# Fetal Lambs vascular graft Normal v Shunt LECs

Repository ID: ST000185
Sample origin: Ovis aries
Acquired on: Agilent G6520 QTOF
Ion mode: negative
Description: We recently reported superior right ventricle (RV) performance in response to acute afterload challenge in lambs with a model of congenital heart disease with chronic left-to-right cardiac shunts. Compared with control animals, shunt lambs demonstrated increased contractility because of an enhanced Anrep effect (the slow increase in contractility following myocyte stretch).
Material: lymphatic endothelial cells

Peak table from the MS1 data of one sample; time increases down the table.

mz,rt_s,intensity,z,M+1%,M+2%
474.855,2005,1.0e3,-,-,-
174.953,2005,8.2e2,-,-,-
134.874,2005,8.1e2,-,-,-
706.998,2006,1.3e3,-,-,-
235.182,2006,1.1e3,-,-,-
230.990,2006,9.9e2,-,-,-
422.850,2006,9.3e2,-,-,-
352.854,2007,1.2e3,-,-,-
252.903,2007,1.2e3,-,-,-
256.897,2007,9.5e2,-,-,-
342.962,2007,9.3e2,-,-,-
297.245,2007,8.6e2,-,-,-
297.150,2007,8.4e2,-,-,-
406.868,2007,8.1e2,-,-,-
438.858,2008,1.4e3,-,-,-
440.850,2008,1.0e3,-,-,-
339.202,2009,8.2e2,-,-,-
286.913,2010,1.1e3,-,-,-
165.002,2010,1.1e3,-,-,-
130.992,2010,1.0e3,-,-,-
220.924,2010,9.0e2,-,-,-
170.832,2011,1.1e3,-,-,-
365.020,2011,9.6e2,-,-,-
286.973,2011,8.2e2,-,-,-
187.000,2012,9.5e2,-,-,-
155.945,2013,9.4e2,-,-,-
218.928,2013,8.4e2,-,-,-
258.919,2014,1.2e3,-,-,-
474.848,2014,1.2e3,-,-,-
295.229,2015,9.0e2,-,-,-
470.879,2015,9.0e2,-,-,-
174.957,2015,8.8e2,-,-,-
706.991,2016,1.3e3,-,-,-
323.008,2016,1.1e3,-,-,-
277.197,2016,9.5e2,-,-,-
196.978,2016,8.6e2,-,-,-
180.998,2017,9.2e2,-,-,-
350.847,2019,8.1e2,-,-,-
881.031,2020,1.3e3,1,28,-
253.026,2020,9.3e2,-,-,-
